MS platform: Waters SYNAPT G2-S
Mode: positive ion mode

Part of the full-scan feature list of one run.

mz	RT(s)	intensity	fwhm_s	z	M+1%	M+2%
360.148	441	1.5e3	16	-	-	-
233.149	441	1.2e3	6	-	-	-
156.076	441	5.6e2	21	-	-	-
256.081	441	5.5e2	10	-	-	-
356.170	441	4.8e2	6	-	-	-
162.076	441	4.7e2	16	-	-	-
292.102	442	1.0e3	9	-	-	-
126.055	442	9.7e2	17	-	-	-
357.212	442	9.7e2	13	-	-	-
324.128	442	9.1e2	9	-	-	-
196.060	442	7.1e2	8	-	-	-
738.375	442	5.3e2	9	-	-	-
144.066	442	4.8e2	11	-	-	-
208.028	442	4.5e2	6	-	-	-
345.176	442	4.3e2	7	-	-	-
330.190	443	1.1e3	5	-	-	-
331.160	443	1.1e3	9	-	-	-
171.112	443	1.0e3	6	-	-	-
459.195	443	8.9e2	4	-	-	-
408.148	443	8.8e2	6	-	-	-
367.110	443	8.3e2	20	-	-	-
197.080	443	8.0e2	6	-	-	-
147.113	443	5.8e2	11	-	-	-
210.112	443	5.5e2	7	-	-	-
153.103	443	5.0e2	3	-	-	-
348.068	443	4.8e2	18	-	-	-
197.044	443	4.8e2	10	-	-	-
190.016	443	4.7e2	5	-	-	-
208.026	443	4.6e2	6	-	-	-
179.069	443	4.4e2	5	-	-	-
137.060	443	4.1e2	6	-	-	-
254.102	444	1.5e3	7	1	15	-
276.119	444	9.3e2	7	-	-	-
166.122	444	6.0e2	7	-	-	-
687.201	444	5.5e2	23	-	-	-
248.112	444	5.1e2	8	-	-	-
147.044	444	4.7e2	5	-	-	-
438.196	444	4.7e2	17	-	-	-
267.595	444	4.6e2	6	-	-	-
314.159	444	4.6e2	10	-	-	-
611.186	444	4.5e2	15	-	-	-
259.098	444	4.5e2	6	-	-	-
262.128	445	1.9e3	6	-	-	-
393.167	445	1.5e3	5	-	-	-
183.084	445	1.3e3	6	-	-	-
173.100	445	7.5e2	18	-	-	-
239.139	445	6.9e2	5	-	-	-
275.159	445	6.4e2	7	-	-	-
761.224	445	6.2e2	9	1	35	-
267.614	445	6.1e2	11	-	-	-
204.086	445	5.8e2	21	-	-	-
456.151	445	5.2e2	25	-	-	-
134.096	445	4.8e2	5	-	-	-
256.118	445	4.8e2	6	-	-	-
456.205	445	4.5e2	12	-	-	-
276.193	445	4.4e2	6	-	-	-
286.138	445	4.3e2	15	-	-	-
267.536	445	3.8e2	9	-	-	-
377.144	446	7.0e2	7	-	-	-
267.629	446	6.2e2	15	-	-	-
267.558	446	5.5e2	7	-	-	-
527.090	446	4.8e2	9	-	-	-
626.310	447	1.2e3	7	1	38	-
267.705	447	9.2e2	8	-	-	-
267.639	447	8.7e2	15	-	-	-
267.583	447	8.4e2	8	-	-	-
267.729	447	7.7e2	8	-	-	-
511.111	447	4.9e2	8	-	-	-
267.545	447	4.7e2	10	-	-	-
121.028	447	4.0e2	25	-	-	-
229.130	448	1.7e3	10	-	-	-
179.117	448	1.2e3	20	-	-	-
267.607	448	6.2e2	14	-	-	-
286.149	448	5.6e2	6	-	-	-
314.122	448	5.4e2	5	-	-	-
205.133	448	4.8e2	17	-	-	-
812.438	448	4.4e2	6	-	-	-
221.127	448	4.1e2	23	-	-	-
267.807	448	3.8e2	5	-	-	-
305.088	449	1.3e3	5	-	-	-
154.086	449	1.3e3	21	-	-	-
289.115	449	1.1e3	6	-	-	-
180.101	449	9.8e2	13	-	-	-
313.051	449	9.3e2	9	-	-	-
128.107	449	6.9e2	21	-	-	-
267.654	449	6.5e2	8	-	-	-
164.106	449	6.4e2	18	-	-	-
267.717	449	6.0e2	5	-	-	-
267.565	449	4.9e2	18	-	-	-
370.072	449	3.8e2	5	-	-	-
110.096	450	5.5e2	23	-	-	-
267.176	450	4.8e2	7	-	-	-
282.144	450	4.5e2	8	-	-	-
221.129	450	4.3e2	13	-	-	-
192.032	450	4.2e2	20	-	-	-
685.236	451	8.9e2	10	1	29	-
585.285	451	7.7e2	10	1	33	-
702.259	451	5.8e2	7	-	-	-
247.128	451	5.8e2	12	-	-	-
723.192	451	5.7e2	24	-	-	-
260.122	451	5.7e2	22	-	-	-
267.528	451	4.8e2	6	-	-	-
362.095	451	4.0e2	7	-	-	-
267.371	451	3.9e2	16	-	-	-
343.122	452	1.7e3	10	-	-	-
256.092	452	7.7e2	6	-	-	-
336.107	452	7.7e2	12	-	-	-
177.102	452	5.9e2	16	-	-	-
360.199	452	5.8e2	8	-	-	-
596.299	452	5.6e2	17	1	36	-
242.115	452	4.9e2	8	-	-	-
327.154	454	1.5e3	7	-	-	-
276.118	454	9.1e2	9	-	-	-
304.149	454	8.7e2	20	-	-	-
160.075	454	8.5e2	13	-	-	-
174.076	454	7.5e2	6	-	-	-
234.097	454	7.4e2	20	-	-	-
362.216	454	7.0e2	5	-	-	-
128.070	454	6.8e2	7	-	-	-
212.092	454	5.8e2	8	-	-	-
240.170	454	5.6e2	9	-	-	-
159.076	454	5.4e2	12	-	-	-
340.159	454	5.0e2	8	-	-	-
276.112	454	4.2e2	11	-	-	-
368.152	454	3.9e2	17	-	-	-
256.117	455	7.0e2	31	-	-	-
283.128	455	6.6e2	16	-	-	-
138.973	455	5.3e2	11	-	-	-
238.107	455	3.9e2	15	-	-	-
296.159	456	1.7e3	10	-	-	-
213.123	456	6.9e2	21	-	-	-
211.057	456	5.9e2	4	-	-	-
386.164	456	4.7e2	10	-	-	-
188.091	456	4.4e2	9	-	-	-
230.135	456	4.0e2	14	-	-	-
357.164	457	1.5e3	6	1	29	-
261.108	457	9.9e2	6	-	-	-
210.112	457	9.6e2	5	-	-	-
190.107	457	8.8e2	22	-	-	-
383.201	457	7.4e2	9	-	-	-
232.118	457	5.5e2	10	-	-	-
301.139	457	5.2e2	5	-	-	-
132.077	457	4.7e2	8	-	-	-
203.103	457	4.1e2	10	-	-	-
379.151	457	4.0e2	21	-	-	-
275.159	458	1.7e3	5	-	-	-
261.144	458	1.6e3	6	-	-	-
268.116	458	9.6e2	4	-	-	-
383.203	458	6.5e2	13	-	-	-
216.086	458	4.6e2	18	-	-	-
224.091	458	4.4e2	14	-	-	-
260.113	458	3.9e2	8	-	-	-
240.133	458	3.7e2	11	-	-	-
295.128	459	1.1e3	6	1	19	-
336.164	459	6.1e2	11	-	-	-
215.139	459	5.2e2	9	-	-	-
312.158	459	4.1e2	13	-	-	-
370.146	459	4.1e2	9	-	-	-
379.147	459	3.8e2	5	-	-	-
360.201	460	1.1e3	11	1	19	-
366.064	460	1.0e3	4	-	-	-
340.062	460	8.7e2	8	-	-	-
255.105	460	6.1e2	10	-	-	-
259.139	460	6.0e2	15	-	-	-
306.153	460	5.4e2	18	-	-	-
166.097	460	4.6e2	12	-	-	-
257.113	461	3.8e2	18	-	-	-
197.098	462	1.6e3	7	-	-	-
168.065	462	1.4e3	5	-	-	-
101.059	462	1.2e3	6	-	-	-
313.051	462	1.0e3	6	-	-	-
380.155	462	6.0e2	9	-	-	-
204.122	462	4.7e2	8	-	-	-
812.437	462	4.6e2	4	-	-	-
244.128	462	4.5e2	23	-	-	-
471.204	462	3.9e2	10	-	-	-
138.055	463	7.6e2	23	-	-	-
316.175	463	6.9e2	6	-	-	-
174.039	463	5.4e2	7	-	-	-
251.102	463	4.7e2	26	-	-	-
218.113	464	1.2e3	5	-	-	-
362.216	464	1.1e3	6	-	-	-
299.149	464	9.9e2	16	-	-	-
327.096	464	9.2e2	11	-	-	-
184.096	464	7.6e2	6	-	-	-
459.474	464	6.7e2	15	-	-	-
313.139	464	4.2e2	12	-	-	-
517.093	464	3.9e2	9	-	-	-
141.055	464	3.9e2	6	-	-	-
227.092	464	3.8e2	7	-	-	-
311.122	465	1.8e3	6	1	20	-
246.109	465	5.5e2	22	-	-	-
262.102	465	4.1e2	7	-	-	-
253.154	465	4.0e2	29	-	-	-
424.184	465	4.0e2	13	-	-	-
302.159	466	1.3e3	9	-	-	-
322.149	466	5.2e2	8	-	-	-
316.052	466	5.2e2	9	-	-	-
227.109	466	4.8e2	13	-	-	-
268.078	466	4.0e2	7	-	-	-
301.138	466	4.0e2	4	-	-	-
325.141	466	3.8e2	18	-	-	-
211.058	467	7.4e2	6	-	-	-
236.149	467	6.2e2	7	-	-	-
216.100	467	5.5e2	8	-	-	-
384.187	467	4.6e2	20	-	-	-
144.065	468	1.0e3	6	-	-	-
176.091	470	1.2e3	9	-	-	-
343.158	470	1.2e3	10	-	-	-
291.155	470	1.1e3	7	-	-	-
404.058	470	8.9e2	7	-	-	-
340.062	470	8.8e2	6	-	-	-
420.031	470	7.7e2	6	-	-	-
160.039	470	7.4e2	5	-	-	-
178.050	470	6.4e2	7	-	-	-
357.071	470	5.7e2	9	-	-	-
362.147	470	4.7e2	5	-	-	-
303.165	470	4.2e2	20	-	-	-
329.141	470	3.8e2	8	-	-	-
305.076	471	1.4e3	7	-	-	-
261.144	471	1.3e3	6	-	-	-
162.022	471	1.1e3	8	-	-	-
366.063	471	9.9e2	9	-	-	-
486.192	471	4.7e2	7	-	-	-
233.149	471	4.2e2	11	-	-	-
258.145	471	3.8e2	14	-	-	-
761.211	472	7.3e2	11	1	69	-
368.060	472	5.1e2	10	-	-	-
306.155	472	4.9e2	5	-	-	-
164.037	472	4.8e2	9	-	-	-
348.088	472	4.8e2	16	-	-	-
237.035	472	4.6e2	10	-	-	-
356.181	473	1.2e3	17	-	-	-
204.122	473	7.7e2	8	-	-	-
297.107	473	7.5e2	6	-	-	-
290.134	473	6.8e2	8	-	-	-
361.086	473	6.5e2	8	-	-	-
233.113	473	4.0e2	6	-	-	-
370.060	473	3.8e2	10	-	-	-
300.150	473	3.7e2	9	-	-	-
422.194	474	1.9e3	6	1	29	-
170.081	474	1.1e3	5	-	-	-
260.149	474	1.0e3	6	-	-	-
304.138	474	9.5e2	5	-	-	-
541.258	474	3.9e2	18	-	-	-
327.094	475	1.8e3	4	-	-	-
311.121	475	1.4e3	4	-	-	-
238.068	475	1.3e3	7	-	-	-
271.128	475	1.1e3	8	-	-	-
440.212	475	7.5e2	21	-	-	-
511.249	475	7.5e2	16	-	-	-
184.097	475	7.1e2	6	-	-	-
242.015	475	6.3e2	11	-	-	-
198.075	475	6.1e2	29	-	-	-
414.239	476	4.3e2	6	-	-	-
496.164	477	8.3e2	8	1	30	-
268.077	477	7.9e2	8	-	-	-
213.075	477	7.6e2	6	-	-	-
835.236	477	7.3e2	31	-	-	-
129.055	477	4.7e2	7	-	-	-
180.086	477	4.3e2	15	-	-	-
256.093	477	4.1e2	13	-	-	-
210.037	477	3.8e2	4	-	-	-
230.102	478	1.5e3	21	-	-	-
543.133	478	4.2e2	5	-	-	-
302.159	479	1.3e3	5	-	-	-
404.057	479	1.2e3	4	-	-	-
144.065	479	1.1e3	6	-	-	-
226.068	479	9.9e2	5	-	-	-
178.049	479	9.8e2	4	-	-	-
420.030	479	9.0e2	5	-	-	-
142.050	479	8.0e2	8	-	-	-
486.195	479	7.0e2	5	-	-	-
160.039	479	6.0e2	5	-	-	-
305.076	480	1.7e3	5	-	-	-
344.133	480	1.0e3	9	1	26	-
761.217	480	8.4e2	8	1	20	21
227.101	480	5.2e2	34	-	-	-
250.155	480	4.6e2	11	-	-	-
364.061	480	4.3e2	4	-	-	-
290.086	481	1.5e3	6	-	-	-
151.075	481	1.2e3	8	1	15	-
168.102	481	1.1e3	8	-	-	-
241.048	481	1.0e3	7	-	-	-
212.102	481	8.5e2	5	-	-	-
425.238	481	6.9e2	6	-	-	-
612.188	481	4.7e2	6	-	-	-
598.278	481	4.3e2	13	-	-	-
834.250	481	4.0e2	11	-	-	-
343.161	482	1.9e3	17	1	29	-
299.150	482	1.3e3	18	-	-	-
259.092	482	1.2e3	26	-	-	-
155.081	482	1.0e3	21	-	-	-
266.032	482	9.7e2	8	-	-	-
265.085	482	7.7e2	6	-	-	-
277.102	482	4.3e2	22	-	-	-
250.118	482	4.0e2	22	-	-	-
176.092	483	1.5e3	6	-	-	-
302.053	483	9.8e2	7	-	-	-
568.270	483	9.8e2	18	-	-	-
211.071	483	9.6e2	24	-	-	-
231.068	483	7.0e2	8	-	-	-
248.095	483	6.6e2	9	-	-	-
273.075	483	5.1e2	8	-	-	-
365.141	483	4.9e2	10	-	-	-
381.115	483	4.8e2	19	-	-	-
177.123	483	4.5e2	35	-	-	-
300.154	484	8.3e2	16	-	-	-
312.155	484	7.3e2	25	-	-	-
793.440	484	7.0e2	6	2	64	-
447.091	484	6.7e2	6	-	-	-
312.105	484	5.8e2	10	-	-	-
207.065	484	5.5e2	7	-	-	-
365.102	484	5.0e2	9	-	-	-
288.081	484	3.9e2	7	-	-	-
231.097	486	1.8e3	23	-	-	-
238.038	486	8.3e2	7	-	-	-
126.022	486	8.0e2	15	-	-	-
144.103	486	5.3e2	7	-	-	-
301.149	486	4.5e2	27	-	-	-
192.033	486	4.1e2	8	-	-	-
255.084	487	7.9e2	10	-	-	-
270.100	487	6.9e2	11	-	-	-
148.060	487	4.6e2	10	-	-	-
111.044	487	3.7e2	7	-	-	-
179.070	488	1.0e3	6	-	-	-
297.094	488	5.0e2	8	-	-	-
231.086	488	4.6e2	5	-	-	-
336.109	488	4.3e2	8	-	-	-
213.075	489	1.2e3	5	-	-	-
142.050	489	1.0e3	7	-	-	-
408.179	489	7.0e2	9	1	29	-
171.076	489	6.1e2	20	-	-	-
129.054	489	5.6e2	3	-	-	-
122.069	489	5.6e2	9	-	-	-
116.070	490	9.0e2	39	-	-	-
351.175	490	8.7e2	22	-	-	-
195.043	490	6.0e2	5	-	-	-
761.209	490	5.4e2	6	-	-	-
261.146	490	4.5e2	12	-	-	-
365.106	490	3.9e2	9	-	-	-
204.134	490	3.8e2	14	-	-	-
241.048	491	1.5e3	6	-	-	-
360.128	491	9.2e2	5	-	-	-
384.151	492	8.5e2	7	-	-	-
342.118	492	8.0e2	10	-	-	-
542.256	492	5.4e2	7	-	-	-
266.032	493	1.8e3	4	-	-	-
192.102	493	1.7e3	9	-	-	-
302.053	493	1.1e3	4	-	-	-
302.133	493	9.0e2	5	-	-	-
317.170	493	8.0e2	5	-	-	-
223.118	493	6.7e2	4	-	-	-
295.128	493	4.4e2	19	-	-	-
274.059	493	4.0e2	21	-	-	-
211.143	493	4.0e2	13	-	-	-
271.060	494	1.1e3	6	-	-	-
319.160	494	9.4e2	7	-	-	-
258.096	494	8.1e2	5	-	-	-
447.090	494	7.5e2	4	1	29	-
455.113	494	6.9e2	8	-	-	-
299.109	494	6.1e2	18	-	-	-
232.101	494	4.1e2	13	-	-	-
253.155	494	4.1e2	27	-	-	-
276.107	494	4.0e2	6	-	-	-
834.252	494	3.8e2	9	-	-	-
196.060	495	1.2e3	30	-	-	-
213.087	495	8.7e2	11	-	-	-
310.175	495	8.5e2	35	-	-	-
253.078	495	4.1e2	16	-	-	-
179.071	496	1.2e3	5	-	-	-
410.165	496	9.3e2	10	-	-	-
687.203	496	5.7e2	7	-	-	-
129.066	496	5.4e2	8	-	-	-
111.055	496	4.5e2	17	-	-	-
197.080	496	4.0e2	6	-	-	-
157.061	497	1.9e3	7	-	-	-
110.071	497	1.3e3	15	-	-	-
199.060	497	1.2e3	6	-	-	-
217.070	497	1.2e3	5	-	-	-
333.165	497	8.4e2	22	-	-	-
298.122	497	6.7e2	10	-	-	-
203.054	497	5.9e2	7	-	-	-
181.108	497	4.5e2	7	-	-	-
210.087	498	1.5e3	15	1	15	-
156.076	498	9.5e2	10	-	-	-
115.039	498	4.2e2	7	-	-	-
439.141	499	6.9e2	16	-	-	-
164.082	499	5.1e2	11	-	-	-
450.126	499	3.9e2	15	-	-	-
328.185	499	3.8e2	7	-	-	-
163.076	499	3.8e2	7	-	-	-
455.117	500	1.0e3	7	-	-	-
304.155	500	5.9e2	10	-	-	-
384.151	502	1.4e3	6	1	28	-
473.176	502	1.2e3	9	-	-	-
237.135	502	8.1e2	5	-	-	-
381.081	502	6.3e2	11	-	-	-
311.124	502	5.6e2	6	-	-	-
233.114	502	4.9e2	24	-	-	-
